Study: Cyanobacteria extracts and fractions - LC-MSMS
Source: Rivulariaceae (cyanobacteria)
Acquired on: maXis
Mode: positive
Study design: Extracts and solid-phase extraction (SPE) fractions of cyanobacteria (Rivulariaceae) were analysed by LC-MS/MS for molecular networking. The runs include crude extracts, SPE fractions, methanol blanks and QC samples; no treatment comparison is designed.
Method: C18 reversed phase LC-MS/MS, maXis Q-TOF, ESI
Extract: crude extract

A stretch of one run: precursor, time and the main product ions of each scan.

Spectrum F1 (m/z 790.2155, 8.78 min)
167.0316: 0.02
223.0450: 0.09
225.0250: 0.03
237.0624: 0.02
239.0811: 0.02
262.2367: 0.05
281.0370: 0.02
282.2637: 0.02
299.0498: 0.04
355.0586: 0.05
356.0582: 0.03
359.0153: 0.02
371.0922: 0.02
394.3200: 0.03
400.9773: 0.02
415.0254: 0.02
418.9866: 0.02
429.0861: 0.02
458.3400: 0.01
474.9933: 0.01
489.0490: 0.03
492.3040: 0.02
593.0669: 0.02
746.5787: 0.04
747.5698: 0.02
786.1870: 0.25
787.1871: 1.00
788.1870: 0.36

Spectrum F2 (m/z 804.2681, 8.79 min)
149.0192: 0.22
167.0323: 0.26
223.0454: 0.30
225.0258: 0.20
239.0784: 0.23
281.0376: 0.30
284.9979: 0.19
299.0502: 0.82
300.0503: 0.27
301.0465: 0.17
341.0077: 0.16
355.0613: 1.00
356.0611: 0.38
357.0592: 0.26
359.0209: 0.61
359.0465: 0.64
360.0216: 0.27
361.0187: 0.18
371.0931: 0.39
415.0298: 0.21
429.0833: 0.34
430.0842: 0.17
467.0978: 0.67
468.0983: 0.31
469.0966: 0.19
541.1187: 0.99
542.1191: 0.46
543.1172: 0.38

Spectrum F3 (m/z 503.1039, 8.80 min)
73.0112: 0.06
147.0385: 0.13
148.0412: 0.03
149.0191: 0.38
150.0216: 0.03
167.0326: 0.33
168.0344: 0.04
221.0654: 0.06
225.0251: 0.04
239.0804: 0.08
281.0377: 0.41
282.0379: 0.11
283.0189: 0.10
299.0482: 1.00
300.0498: 0.33
301.0466: 0.14
302.0517: 0.03
326.9546: 0.12
327.9567: 0.04
341.0084: 0.05
344.9662: 0.22
345.9669: 0.05
346.9646: 0.06
359.0175: 0.08
360.0195: 0.04
415.0310: 0.10
416.0280: 0.06
500.4651: 0.03

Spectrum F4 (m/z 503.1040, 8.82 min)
73.0109: 0.07
91.0251: 0.03
147.0399: 0.18
148.0425: 0.03
149.0196: 0.40
150.0199: 0.04
165.0547: 0.03
167.0329: 0.32
168.0346: 0.05
221.0659: 0.08
239.0781: 0.13
265.0042: 0.06
281.0358: 0.46
282.0394: 0.13
283.0216: 0.13
299.0495: 1.00
300.0515: 0.29
301.0475: 0.14
302.0480: 0.03
326.9588: 0.13
341.0118: 0.04
344.9676: 0.30
345.9669: 0.10
346.9669: 0.04
359.0200: 0.09
415.0293: 0.10
416.0249: 0.03
501.3441: 0.03

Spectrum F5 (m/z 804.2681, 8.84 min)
149.0195: 0.12
167.0323: 0.18
223.0456: 0.23
225.0251: 0.11
239.0783: 0.10
281.0380: 0.15
284.9976: 0.13
285.0241: 0.18
299.0491: 0.43
300.0481: 0.15
355.0601: 0.65
356.0619: 0.25
357.0574: 0.17
359.0249: 0.37
359.0467: 0.55
360.0220: 0.15
360.0454: 0.15
361.0216: 0.11
371.0927: 0.21
429.0811: 0.21
430.0830: 0.11
445.1143: 0.11
467.0972: 0.74
468.0995: 0.24
469.0954: 0.17
541.1182: 1.00
542.1187: 0.43
543.1172: 0.28

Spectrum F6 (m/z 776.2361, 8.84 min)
149.0197: 0.07
167.0321: 0.07
223.0459: 0.29
224.0461: 0.06
225.0264: 0.11
266.9846: 0.08
281.0375: 0.16
284.9966: 0.22
297.0699: 0.09
299.0495: 0.43
300.0501: 0.12
301.0478: 0.07
341.0081: 0.15
342.0093: 0.05
355.0608: 1.00
356.0614: 0.36
357.0588: 0.20
359.0196: 0.37
360.0199: 0.11
361.0182: 0.07
371.0926: 0.30
372.0934: 0.11
373.0847: 0.07
415.0303: 0.05
429.0830: 0.21
430.0837: 0.09
431.0814: 0.06
445.1140: 0.08

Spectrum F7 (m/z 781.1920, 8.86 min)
167.0325: 0.01
223.0456: 0.04
224.0471: 0.02
225.0375: 0.02
281.0375: 0.02
283.0349: 0.01
284.9968: 0.04
285.9970: 0.02
286.9939: 0.02
299.0499: 0.06
300.0502: 0.03
301.0480: 0.04
341.0081: 0.02
343.0059: 0.02
355.0605: 0.10
356.0611: 0.08
357.0591: 0.11
358.0593: 0.03
359.0202: 0.03
360.0204: 0.03
361.0171: 0.04
371.0921: 0.02
372.0929: 0.02
373.0911: 0.03
429.0819: 0.02
430.0847: 0.02
431.0808: 0.03
781.1915: 1.00

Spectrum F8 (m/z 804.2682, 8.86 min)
149.0209: 0.13
167.0324: 0.12
223.0451: 0.16
225.0257: 0.09
281.0352: 0.10
284.9960: 0.08
285.0246: 0.22
299.0495: 0.35
300.0508: 0.07
355.0602: 0.43
356.0610: 0.17
357.0587: 0.11
359.0471: 0.55
360.0467: 0.17
361.0446: 0.11
371.0938: 0.21
372.0937: 0.07
415.0276: 0.09
429.0833: 0.14
430.0849: 0.10
445.1165: 0.10
467.0973: 0.70
468.0976: 0.33
469.0966: 0.25
541.1187: 1.00
542.1198: 0.41
543.1172: 0.38
544.1185: 0.13

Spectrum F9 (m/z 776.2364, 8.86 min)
149.0200: 0.07
167.0324: 0.06
223.0457: 0.28
224.0466: 0.06
225.0261: 0.10
266.9850: 0.07
281.0377: 0.15
284.9962: 0.21
285.9971: 0.05
297.0695: 0.10
299.0495: 0.43
300.0500: 0.11
301.0478: 0.06
341.0080: 0.13
355.0608: 1.00
356.0612: 0.36
357.0590: 0.21
359.0196: 0.34
360.0200: 0.11
361.0176: 0.07
371.0928: 0.29
372.0930: 0.11
373.0856: 0.07
415.0297: 0.06
429.0826: 0.23
430.0839: 0.09
431.0809: 0.06
445.1143: 0.08

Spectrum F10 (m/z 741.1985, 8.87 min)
73.0105: 0.07
147.0401: 0.12
149.0197: 0.30
167.0325: 0.27
221.0664: 0.15
225.0251: 0.20
239.0785: 0.27
240.0790: 0.07
281.0371: 0.39
282.0383: 0.11
283.0347: 0.07
284.9972: 0.09
299.0491: 1.00
300.0500: 0.26
301.0476: 0.14
341.0080: 0.22
344.9672: 0.16
355.0606: 0.22
356.0612: 0.08
359.0199: 0.54
360.0190: 0.16
361.0176: 0.10
415.0303: 0.27
416.0310: 0.13
417.0279: 0.07
429.0822: 0.13
696.5562: 0.15
697.5596: 0.07

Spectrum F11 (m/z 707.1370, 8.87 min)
167.0340: 0.14
223.0448: 0.42
224.0492: 0.17
225.0281: 0.24
281.0374: 0.13
283.0345: 0.17
284.9975: 0.27
286.9917: 0.15
297.0687: 0.15
299.0484: 0.36
300.0510: 0.24
301.0477: 0.32
355.0602: 0.69
356.0611: 0.35
357.0587: 1.00
359.0207: 0.32
359.0505: 0.17
360.0198: 0.32
361.0193: 0.41
371.0948: 0.15
372.0895: 0.16
373.0907: 0.21
417.0271: 0.22
429.0823: 0.15
430.0837: 0.18
431.0839: 0.22
703.5585: 0.14
705.5743: 0.24

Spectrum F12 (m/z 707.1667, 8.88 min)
167.0337: 0.02
223.0434: 0.05
224.0464: 0.02
225.0320: 0.02
281.0370: 0.02
284.9977: 0.03
285.9946: 0.02
286.9977: 0.02
299.0491: 0.06
300.0516: 0.04
301.0493: 0.03
343.0080: 0.02
355.0585: 0.06
356.0596: 0.08
357.0596: 0.10
358.0584: 0.02
359.0186: 0.03
360.0171: 0.02
361.0170: 0.05
362.0155: 0.02
371.0949: 0.02
373.0876: 0.02
429.0847: 0.02
431.0831: 0.02
703.5725: 0.02
704.5593: 0.02
705.5544: 0.04
707.1675: 1.00

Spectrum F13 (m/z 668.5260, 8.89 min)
73.0104: 0.04
134.0694: 0.04
167.0311: 0.05
225.0251: 0.06
239.0767: 0.05
254.2326: 0.04
265.2383: 0.16
266.2420: 0.04
282.2660: 0.05
284.9944: 0.05
292.2509: 0.04
299.0471: 0.07
332.2462: 0.27
333.2494: 0.05
341.0045: 0.09
350.2932: 0.04
355.0598: 0.11
356.0603: 0.06
359.0203: 0.22
360.0199: 0.08
390.2913: 0.21
391.2945: 0.06
394.3237: 0.12
429.0810: 0.06
430.0840: 0.04
665.5034: 0.04
666.5299: 0.08
668.5243: 1.00

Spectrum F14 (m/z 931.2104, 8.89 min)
149.0219: 0.01
223.0460: 0.05
224.0455: 0.02
225.0447: 0.03
281.0403: 0.02
284.9943: 0.01
299.0530: 0.03
300.0538: 0.01
301.0504: 0.01
355.0622: 0.07
356.0647: 0.04
357.0572: 0.04
358.0558: 0.02
359.0191: 0.03
360.0155: 0.01
372.0944: 0.02
429.0823: 0.03
430.0845: 0.02
431.0811: 0.02
707.1705: 0.02
720.5712: 0.01
764.5847: 0.01
765.5618: 0.01
781.1842: 0.02
927.6664: 0.02
928.6379: 0.01
929.2001: 0.03
931.2107: 1.00

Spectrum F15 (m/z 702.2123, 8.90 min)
149.0198: 0.09
167.0324: 0.09
223.0460: 0.42
224.0480: 0.09
225.0261: 0.13
266.9853: 0.12
281.0383: 0.16
284.9965: 0.28
285.9951: 0.07
297.0706: 0.09
299.0491: 0.52
300.0510: 0.11
301.0476: 0.06
341.0076: 0.16
355.0607: 1.00
356.0608: 0.34
357.0587: 0.21
359.0194: 0.37
360.0207: 0.14
361.0182: 0.08
371.0918: 0.25
372.0912: 0.10
373.0926: 0.07
429.0824: 0.19
430.0827: 0.07
431.0769: 0.06
445.1136: 0.07
658.5374: 0.07

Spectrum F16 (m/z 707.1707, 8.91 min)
149.0200: 0.01
223.0450: 0.05
224.0443: 0.01
225.0402: 0.03
284.9961: 0.04
285.9967: 0.02
286.9938: 0.05
299.0519: 0.05
300.0507: 0.02
301.0470: 0.04
341.0075: 0.02
343.0089: 0.01
355.0620: 0.08
356.0608: 0.07
357.0587: 0.11
358.0594: 0.03
359.0190: 0.03
360.0220: 0.03
361.0175: 0.06
371.0920: 0.02
372.0896: 0.02
373.0891: 0.03
431.0808: 0.03
432.0804: 0.01
704.5550: 0.01
705.4969: 0.01
705.5684: 0.03
707.1698: 1.00

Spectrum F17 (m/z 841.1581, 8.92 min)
149.0214: 0.02
167.0316: 0.01
223.0454: 0.02
299.0517: 0.02
355.0606: 0.04
356.0620: 0.04
357.0563: 0.03
359.0213: 0.02
360.0173: 0.01
361.0180: 0.02
371.0925: 0.02
401.9756: 0.01
415.0311: 0.03
416.0289: 0.02
417.0315: 0.02
418.0248: 0.01
418.9896: 0.02
419.9866: 0.02
420.9840: 0.02
476.9977: 0.02
565.0772: 0.02
781.1912: 0.13
782.1927: 0.11
783.1893: 0.09
784.1911: 0.05
785.1811: 0.02
839.5524: 0.02
841.1594: 1.00

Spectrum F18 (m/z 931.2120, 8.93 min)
223.0465: 0.05
224.0510: 0.01
225.0443: 0.01
281.0374: 0.01
282.0360: 0.01
284.9959: 0.01
299.0494: 0.04
300.0511: 0.02
301.0500: 0.01
341.0071: 0.01
355.0610: 0.06
356.0592: 0.06
357.0584: 0.05
358.0592: 0.01
359.0199: 0.01
360.0194: 0.01
361.0090: 0.01
371.0944: 0.01
372.0921: 0.01
373.0864: 0.01
429.0844: 0.03
430.0816: 0.02
431.0794: 0.02
432.0836: 0.01
709.1639: 0.01
929.1976: 0.01
929.6492: 0.01
931.2107: 1.00

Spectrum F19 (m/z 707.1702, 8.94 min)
223.0469: 0.07
224.0459: 0.02
225.0349: 0.03
281.0385: 0.02
283.0354: 0.02
284.9949: 0.02
285.9958: 0.02
286.9938: 0.02
299.0495: 0.05
300.0476: 0.03
301.0490: 0.05
343.0040: 0.02
355.0599: 0.07
356.0622: 0.07
357.0581: 0.09
358.0601: 0.04
359.0196: 0.03
360.0205: 0.03
361.0181: 0.04
362.0264: 0.02
371.0932: 0.02
373.0901: 0.03
430.0856: 0.02
431.0830: 0.03
704.5562: 0.02
705.5151: 0.03
705.5803: 0.04
707.1708: 1.00

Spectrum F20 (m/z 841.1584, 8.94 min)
73.0099: 0.02
167.0318: 0.02
223.0435: 0.03
299.0554: 0.02
355.0605: 0.06
356.0638: 0.03
357.0600: 0.04
359.0210: 0.03
415.0271: 0.02
417.0242: 0.03
418.9865: 0.03
419.9868: 0.02
431.0836: 0.02
456.3019: 0.05
457.3033: 0.02
475.0026: 0.02
475.9978: 0.03
477.0003: 0.02
707.1735: 0.02
781.1922: 0.20
782.1947: 0.13
783.1885: 0.11
784.1880: 0.05
785.1923: 0.02
837.6351: 0.02
838.6395: 0.02
839.6411: 0.03
841.1586: 1.00

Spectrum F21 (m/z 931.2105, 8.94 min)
223.0449: 0.03
224.0455: 0.01
225.0285: 0.01
281.0345: 0.01
282.0367: 0.01
284.9955: 0.01
286.9920: 0.01
297.0686: 0.01
299.0513: 0.03
300.0526: 0.01
301.0478: 0.01
355.0594: 0.08
356.0590: 0.05
357.0583: 0.04
358.0591: 0.02
359.0215: 0.02
360.0210: 0.01
361.0183: 0.01
371.0954: 0.01
372.0964: 0.01
373.0872: 0.01
429.0817: 0.02
430.0863: 0.02
431.0836: 0.02
432.0775: 0.01
707.1664: 0.01
929.2011: 0.01
931.2090: 1.00

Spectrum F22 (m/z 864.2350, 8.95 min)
117.0622: 0.09
223.0461: 0.25
225.0259: 0.13
237.0628: 0.40
284.9948: 0.23
299.0499: 0.50
300.0479: 0.13
355.0605: 1.00
356.0627: 0.38
357.0637: 0.14
359.0201: 0.21
360.0193: 0.13
371.0909: 0.45
372.0942: 0.17
373.0789: 0.12
389.2428: 0.11
415.0305: 0.09
429.0820: 0.34
445.1184: 0.09
505.3280: 0.11
563.3710: 0.20
666.5236: 0.09
679.4689: 0.10
781.2051: 0.12
782.1894: 0.19
795.5569: 0.09
861.6146: 0.13
862.6592: 0.13

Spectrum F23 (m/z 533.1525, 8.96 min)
73.0105: 0.05
107.0208: 0.03
149.0189: 0.06
163.0360: 0.08
167.0323: 0.06
181.0496: 0.08
207.0131: 0.07
207.0490: 0.05
221.0663: 0.06
223.0099: 0.03
223.0453: 0.11
224.0458: 0.02
225.0253: 0.28
226.0259: 0.06
227.0176: 0.03
237.0626: 1.00
238.0634: 0.21
239.0716: 0.11
241.0202: 0.09
242.0222: 0.03
284.9969: 0.03
299.0480: 0.04
311.0858: 0.27
312.0864: 0.08
313.0849: 0.03
341.0078: 0.03
355.0583: 0.03
359.0199: 0.06

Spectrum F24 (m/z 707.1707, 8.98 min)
223.0450: 0.06
224.0480: 0.02
225.0333: 0.03
264.2545: 0.02
266.9834: 0.02
284.9949: 0.04
285.9915: 0.02
286.9959: 0.02
299.0521: 0.05
300.0475: 0.03
301.0436: 0.05
341.0077: 0.01
342.0074: 0.01
355.0603: 0.09
356.0610: 0.09
357.0579: 0.13
358.0613: 0.03
359.0162: 0.04
360.0173: 0.03
361.0165: 0.07
371.0894: 0.02
373.0882: 0.03
430.0823: 0.02
431.0811: 0.03
432.0806: 0.01
704.5702: 0.02
705.5780: 0.04
707.1699: 1.00

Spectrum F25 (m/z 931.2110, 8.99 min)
167.0314: 0.01
223.0466: 0.03
224.0488: 0.01
225.0321: 0.02
281.0369: 0.01
285.9954: 0.01
299.0479: 0.02
300.0475: 0.02
355.0608: 0.04
356.0604: 0.03
357.0585: 0.05
358.0652: 0.01
359.0187: 0.02
361.0270: 0.01
371.0875: 0.01
373.0882: 0.01
415.0396: 0.01
429.0809: 0.03
430.0892: 0.02
431.0776: 0.02
445.1221: 0.01
707.1772: 0.02
795.2062: 0.03
796.2176: 0.01
871.2162: 0.01
873.2002: 0.01
929.2452: 0.04
931.2111: 1.00

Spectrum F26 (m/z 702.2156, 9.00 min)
149.0193: 0.07
167.0322: 0.07
223.0450: 0.39
224.0483: 0.09
225.0269: 0.17
264.2542: 0.10
281.0378: 0.11
284.9958: 0.28
285.9976: 0.07
297.0707: 0.09
299.0489: 0.45
300.0516: 0.11
341.0067: 0.19
355.0608: 1.00
356.0613: 0.37
357.0576: 0.16
359.0192: 0.40
360.0198: 0.15
361.0174: 0.08
371.0925: 0.23
372.0914: 0.09
429.0826: 0.22
430.0819: 0.11
658.5416: 0.08
698.4857: 0.13
698.9880: 0.30
699.4918: 0.17
700.5568: 0.08

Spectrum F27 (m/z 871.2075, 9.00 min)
149.0178: 0.01
223.0459: 0.02
225.0421: 0.01
237.0619: 0.07
238.0629: 0.03
239.0625: 0.01
284.9955: 0.02
297.0698: 0.01
299.0510: 0.04
300.0508: 0.01
301.0496: 0.01
355.0612: 0.08
356.0604: 0.05
357.0583: 0.04
358.0594: 0.02
359.0226: 0.02
360.0191: 0.02
361.0129: 0.01
371.0971: 0.01
372.0944: 0.02
373.0926: 0.02
429.0844: 0.01
430.0828: 0.02
431.0817: 0.01
868.6216: 0.01
869.2215: 0.01
869.6317: 0.01
871.2053: 1.00

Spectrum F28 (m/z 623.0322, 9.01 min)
269.9229: 0.05
287.9342: 0.04
289.9335: 0.04
331.9447: 0.08
351.9515: 0.07
353.9451: 0.04
393.9628: 0.16
395.9597: 0.04
413.9709: 0.13
415.9633: 0.09
455.9829: 0.14
457.9792: 0.04
475.9886: 0.15
477.9846: 0.29
540.0042: 0.83
541.0073: 0.09
558.0151: 0.26
621.4453: 0.04
623.0317: 1.00

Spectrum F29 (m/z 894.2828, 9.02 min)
167.0319: 0.11
221.0677: 0.07
223.0451: 0.14
224.0441: 0.09
225.0265: 0.08
237.0622: 1.00
238.0632: 0.27
239.0620: 0.15
281.0366: 0.16
284.9966: 0.10
297.0670: 0.12
299.0490: 0.49
301.0457: 0.07
355.0604: 0.98
356.0627: 0.32
357.0580: 0.15
359.0173: 0.15
361.0125: 0.07
371.0930: 0.50
372.0924: 0.13
373.0744: 0.08
415.0368: 0.09
429.0813: 0.26
430.0854: 0.15
431.0786: 0.07
445.1109: 0.12
891.5966: 0.10
891.6632: 0.11

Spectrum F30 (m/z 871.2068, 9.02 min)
149.0197: 0.01
223.0417: 0.02
237.0624: 0.09
238.0630: 0.05
239.0618: 0.03
284.9948: 0.02
299.0496: 0.05
300.0468: 0.02
301.0482: 0.01
355.0623: 0.08
356.0620: 0.07
357.0578: 0.06
358.0572: 0.02
359.0182: 0.04
360.0201: 0.01
361.0188: 0.01
371.0938: 0.03
373.0885: 0.02
429.0853: 0.01
430.0870: 0.02
431.0793: 0.02
535.2646: 0.01
707.1789: 0.01
810.6147: 0.01
868.6033: 0.01
869.2336: 0.02
869.5803: 0.01
871.2069: 1.00

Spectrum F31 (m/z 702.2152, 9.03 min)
149.0199: 0.10
167.0320: 0.09
223.0457: 0.41
225.0258: 0.17
266.9851: 0.09
281.0385: 0.17
284.9976: 0.29
285.9958: 0.08
297.0696: 0.09
299.0493: 0.47
300.0506: 0.13
301.0490: 0.08
341.0087: 0.13
355.0594: 1.00
356.0607: 0.39
357.0580: 0.21
359.0198: 0.42
360.0191: 0.15
361.0165: 0.08
371.0929: 0.24
372.0932: 0.11
429.0820: 0.23
430.0837: 0.11
660.5551: 0.08
698.4879: 0.13
698.9896: 0.46
699.4919: 0.38
699.9914: 0.10

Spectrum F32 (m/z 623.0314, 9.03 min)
289.9322: 0.04
331.9419: 0.09
351.9510: 0.05
373.9567: 0.04
393.9624: 0.16
413.9677: 0.09
415.9671: 0.10
455.9836: 0.18
457.9781: 0.05
475.9900: 0.18
477.9859: 0.32
540.0043: 0.81
541.0051: 0.10
558.0166: 0.33
623.0318: 1.00

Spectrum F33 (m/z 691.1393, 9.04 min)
223.0459: 0.04
224.0467: 0.02
225.0312: 0.02
226.0275: 0.01
227.0230: 0.01
265.2385: 0.03
281.0376: 0.02
282.0372: 0.01
282.2654: 0.01
283.0336: 0.01
284.9975: 0.01
294.2278: 0.01
297.0687: 0.01
299.0490: 0.04
300.0504: 0.03
301.0481: 0.03
355.0596: 0.04
356.0616: 0.03
357.0587: 0.05
358.0587: 0.01
361.0157: 0.01
373.0905: 0.01
390.2892: 0.01
394.3235: 0.03
431.0818: 0.01
646.5373: 0.04
647.5433: 0.02
691.1392: 1.00

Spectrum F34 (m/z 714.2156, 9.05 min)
223.0449: 0.04
225.0237: 0.03
264.2538: 0.04
281.0398: 0.03
282.2646: 0.07
299.0490: 0.08
322.2606: 0.30
323.2636: 0.03
332.2455: 0.03
355.0607: 0.20
356.0602: 0.07
359.0195: 0.03
366.2917: 0.03
371.0929: 0.05
394.3245: 0.09
418.3224: 0.06
429.0833: 0.06
434.3199: 0.08
436.3319: 0.04
452.2943: 0.03
480.3251: 0.12
481.3304: 0.03
668.5251: 0.04
672.5555: 1.00
673.5593: 0.33
674.5621: 0.06
711.1674: 0.09
712.1695: 0.05

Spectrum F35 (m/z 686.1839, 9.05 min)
73.0105: 0.05
149.0194: 0.05
207.0130: 0.08
223.0456: 0.72
224.0464: 0.15
225.0254: 0.35
226.0259: 0.08
266.9845: 0.08
281.0374: 0.31
282.0384: 0.07
283.0339: 0.05
284.9963: 0.19
285.9964: 0.06
297.0691: 0.18
299.0494: 0.84
300.0501: 0.22
301.0478: 0.12
341.0091: 0.07
355.0604: 1.00
356.0611: 0.34
357.0591: 0.19
359.0195: 0.19
360.0197: 0.07
371.0915: 0.18
372.0927: 0.06
373.0760: 0.05
429.0823: 0.23
430.0825: 0.09

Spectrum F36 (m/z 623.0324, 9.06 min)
254.2342: 0.05
289.9289: 0.04
331.9439: 0.10
350.2962: 0.11
351.9520: 0.08
353.9460: 0.05
393.9620: 0.19
413.9700: 0.10
415.9661: 0.10
455.9831: 0.18
457.9775: 0.05
475.9880: 0.23
477.9845: 0.32
540.0038: 0.86
541.0056: 0.11
558.0153: 0.25
619.5163: 0.05
620.5111: 0.05
621.5131: 0.05
623.0316: 1.00

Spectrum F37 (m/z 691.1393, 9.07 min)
223.0458: 0.04
224.0471: 0.02
225.0346: 0.02
226.0269: 0.01
227.0237: 0.01
254.2326: 0.01
281.0376: 0.01
282.0380: 0.01
282.2665: 0.01
283.0352: 0.01
284.9962: 0.01
286.9951: 0.01
297.0697: 0.01
299.0497: 0.04
300.0499: 0.02
301.0476: 0.03
302.0477: 0.01
355.0603: 0.03
356.0613: 0.03
357.0590: 0.05
358.0592: 0.01
359.0199: 0.01
361.0185: 0.01
366.2908: 0.01
373.0897: 0.01
394.3239: 0.01
431.0814: 0.01
691.1395: 1.00

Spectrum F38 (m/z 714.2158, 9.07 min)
223.0456: 0.23
225.0254: 0.15
237.0622: 0.56
238.0635: 0.10
281.0375: 0.14
284.9968: 0.22
294.2282: 0.10
297.0697: 0.10
299.0488: 0.40
300.0499: 0.09
322.2612: 0.17
341.0073: 0.15
355.0609: 1.00
356.0612: 0.33
357.0590: 0.16
359.0195: 0.41
360.0213: 0.13
371.0928: 0.28
372.0924: 0.10
429.0821: 0.39
430.0840: 0.12
431.0833: 0.08
436.3356: 0.07
452.2923: 0.08
480.3257: 0.16
672.5555: 0.76
673.5605: 0.27
711.1681: 0.08

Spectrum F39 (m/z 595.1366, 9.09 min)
73.0105: 0.29
91.0239: 0.10
147.0400: 0.42
148.0411: 0.06
149.0196: 1.00
150.0199: 0.13
151.0176: 0.05
167.0322: 0.85
168.0334: 0.14
169.0306: 0.05
221.0665: 0.06
225.0251: 0.06
239.0778: 0.13
281.0375: 0.06
299.0494: 0.20
310.2990: 0.06
341.0068: 0.05
359.0194: 0.13
400.9771: 0.29
401.9779: 0.12
402.9649: 0.07
418.9887: 0.37
419.9896: 0.15
420.9876: 0.08
458.9668: 0.09
474.9988: 0.13
475.9971: 0.06
476.9930: 0.05

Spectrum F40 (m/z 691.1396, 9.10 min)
223.0458: 0.04
224.0464: 0.01
225.0381: 0.02
226.0257: 0.01
227.0222: 0.01
254.2322: 0.01
281.0378: 0.01
282.0379: 0.01
282.2653: 0.02
283.0363: 0.01
284.9971: 0.01
286.9956: 0.01
297.0689: 0.01
299.0493: 0.03
300.0507: 0.02
301.0474: 0.03
355.0611: 0.03
356.0609: 0.02
357.0590: 0.04
358.0598: 0.01
359.0201: 0.01
360.0198: 0.01
361.0176: 0.01
366.2921: 0.01
373.0893: 0.01
394.3242: 0.01
431.0821: 0.01
691.1395: 1.00

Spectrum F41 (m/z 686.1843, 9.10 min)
73.0105: 0.09
149.0197: 0.11
167.0321: 0.11
207.0127: 0.08
223.0457: 0.72
224.0466: 0.16
225.0257: 0.41
226.0253: 0.07
266.9853: 0.09
281.0377: 0.25
282.0378: 0.06
284.9966: 0.25
285.9983: 0.08
297.0702: 0.13
299.0494: 0.77
300.0509: 0.22
301.0473: 0.15
341.0068: 0.14
355.0603: 1.00
356.0607: 0.37
357.0588: 0.17
359.0193: 0.35
360.0200: 0.12
361.0174: 0.08
371.0923: 0.16
372.0919: 0.06
429.0830: 0.26
430.0834: 0.11

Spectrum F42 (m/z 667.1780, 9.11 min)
73.0106: 0.09
147.0403: 0.09
149.0199: 0.21
167.0324: 0.19
207.0127: 0.06
221.0659: 0.13
225.0257: 0.26
226.0255: 0.05
239.0786: 0.25
240.0793: 0.05
266.9843: 0.07
281.0380: 0.07
284.9966: 0.20
285.9971: 0.05
299.0496: 0.21
341.0080: 0.40
342.0085: 0.12
343.0016: 0.08
355.0605: 0.35
356.0619: 0.11
357.0585: 0.06
359.0193: 1.00
360.0200: 0.32
361.0176: 0.18
418.9890: 0.06
429.0828: 0.25
430.0841: 0.10
431.0817: 0.06

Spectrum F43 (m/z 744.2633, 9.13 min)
147.0404: 0.07
149.0196: 0.15
163.0367: 0.20
167.0322: 0.12
181.0488: 0.21
221.0664: 0.09
225.0250: 0.15
237.0627: 1.00
238.0630: 0.38
239.0662: 0.22
281.0363: 0.15
284.9970: 0.07
299.0489: 0.44
300.0501: 0.16
301.0475: 0.11
311.0860: 0.09
322.2610: 0.11
341.0069: 0.09
355.0599: 0.31
356.0611: 0.12
357.0589: 0.09
359.0193: 0.22
360.0198: 0.09
371.0917: 0.08
415.0294: 0.09
429.0838: 0.12
698.5706: 0.44
699.5724: 0.21

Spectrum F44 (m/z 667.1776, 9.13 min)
73.0106: 0.10
147.0401: 0.09
149.0197: 0.20
167.0324: 0.17
207.0128: 0.07
221.0663: 0.14
225.0251: 0.27
226.0262: 0.05
239.0784: 0.24
240.0792: 0.05
266.9846: 0.08
281.0371: 0.07
284.9962: 0.18
299.0491: 0.17
341.0078: 0.47
342.0086: 0.14
343.0021: 0.09
355.0604: 0.34
356.0607: 0.11
357.0583: 0.06
359.0192: 1.00
360.0199: 0.32
361.0179: 0.18
400.9779: 0.06
418.9892: 0.05
429.0825: 0.31
430.0829: 0.12
431.0813: 0.07

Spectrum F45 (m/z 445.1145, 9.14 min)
73.0104: 0.27
91.0240: 0.08
147.0406: 0.24
149.0195: 0.52
150.0207: 0.08
151.0186: 0.03
167.0323: 0.47
168.0346: 0.06
207.0138: 0.15
223.0459: 0.12
225.0252: 0.56
226.0253: 0.08
227.0217: 0.07
239.0804: 0.05
284.9978: 0.04
299.0490: 0.08
324.9765: 0.18
325.9767: 0.07
326.9732: 0.04
341.0070: 0.47
342.0076: 0.15
342.9912: 0.20
343.9883: 0.11
344.9854: 0.03
359.0190: 1.00
360.0199: 0.31
361.0190: 0.18
362.0161: 0.04

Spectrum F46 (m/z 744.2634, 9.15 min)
147.0404: 0.11
149.0194: 0.22
163.0369: 0.18
167.0325: 0.30
181.0487: 0.21
208.1861: 0.13
225.0245: 0.27
237.0627: 1.00
238.0634: 0.39
239.0743: 0.38
281.0374: 0.28
284.9964: 0.12
299.0486: 0.92
300.0491: 0.29
301.0458: 0.18
322.2631: 0.12
355.0595: 0.42
356.0597: 0.21
357.0618: 0.14
359.0198: 0.41
360.0197: 0.16
361.0155: 0.13
415.0308: 0.16
429.0811: 0.15
436.3354: 0.12
480.3254: 0.20
698.5715: 0.69
699.5745: 0.33

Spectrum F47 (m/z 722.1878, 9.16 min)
223.0463: 0.05
225.0286: 0.03
237.0621: 0.18
238.0632: 0.12
239.0606: 0.13
240.0620: 0.05
282.2647: 0.07
284.9959: 0.06
285.9966: 0.04
286.9940: 0.05
299.0497: 0.07
300.0504: 0.07
301.0468: 0.07
343.0057: 0.05
355.0599: 0.11
356.0611: 0.15
357.0588: 0.22
358.0587: 0.14
359.0198: 0.07
359.0545: 0.05
360.0196: 0.09
361.0175: 0.12
362.0176: 0.07
373.0901: 0.05
394.3246: 0.09
431.0814: 0.07
432.0818: 0.07
722.1868: 1.00

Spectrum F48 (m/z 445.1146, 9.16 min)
73.0105: 0.27
91.0254: 0.11
147.0409: 0.19
148.0426: 0.06
149.0191: 0.51
167.0325: 0.35
168.0355: 0.10
207.0073: 0.08
221.0646: 0.06
223.0461: 0.19
225.0244: 0.53
226.0226: 0.05
227.0244: 0.05
239.0778: 0.05
266.9810: 0.05
285.9998: 0.04
299.0504: 0.07
324.9715: 0.20
325.9770: 0.06
341.0098: 0.27
342.0056: 0.18
342.9919: 0.13
343.9904: 0.08
359.0187: 1.00
360.0216: 0.26
361.0163: 0.16
442.3971: 0.07
443.3346: 0.07

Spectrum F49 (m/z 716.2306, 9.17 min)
149.0197: 0.09
167.0327: 0.07
223.0452: 0.22
225.0254: 0.14
237.0624: 0.87
238.0639: 0.20
239.0621: 0.09
266.9848: 0.10
281.0373: 0.14
284.9957: 0.29
297.0695: 0.08
299.0489: 0.41
300.0500: 0.12
301.0483: 0.07
341.0079: 0.20
355.0600: 1.00
356.0607: 0.37
357.0584: 0.21
359.0189: 0.55
360.0201: 0.16
361.0172: 0.11
371.0925: 0.26
372.0923: 0.09
373.0832: 0.07
429.0821: 0.33
430.0835: 0.15
431.0808: 0.09
672.5551: 0.10

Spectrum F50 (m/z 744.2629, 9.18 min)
147.0396: 0.12
149.0189: 0.43
167.0323: 0.42
221.0670: 0.11
225.0252: 0.22
237.0624: 0.23
239.0740: 0.23
281.0382: 0.32
282.0399: 0.14
299.0483: 1.00
300.0499: 0.28
322.2599: 0.28
341.0068: 0.18
344.9684: 0.12
355.0595: 0.40
356.0617: 0.17
359.0192: 0.60
360.0194: 0.21
361.0181: 0.16
415.0304: 0.27
416.0282: 0.17
418.3206: 0.13
429.0821: 0.18
436.3335: 0.12
480.3233: 0.23
698.5714: 0.77
699.5729: 0.34
742.5551: 0.15

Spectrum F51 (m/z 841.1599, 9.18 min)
149.0198: 0.01
167.0331: 0.01
223.0457: 0.02
299.0502: 0.02
300.0496: 0.02
355.0589: 0.04
356.0618: 0.03
357.0576: 0.03
359.0200: 0.02
361.0149: 0.01
371.0952: 0.01
400.9779: 0.01
415.0301: 0.02
416.0326: 0.01
417.0289: 0.01
419.9870: 0.02
420.9848: 0.01
431.0800: 0.01
474.9964: 0.02
476.9952: 0.01
491.0469: 0.01
565.0701: 0.01
670.5359: 0.01
781.1934: 0.02
782.1943: 0.02
783.1871: 0.02
784.1846: 0.01
841.1583: 1.00
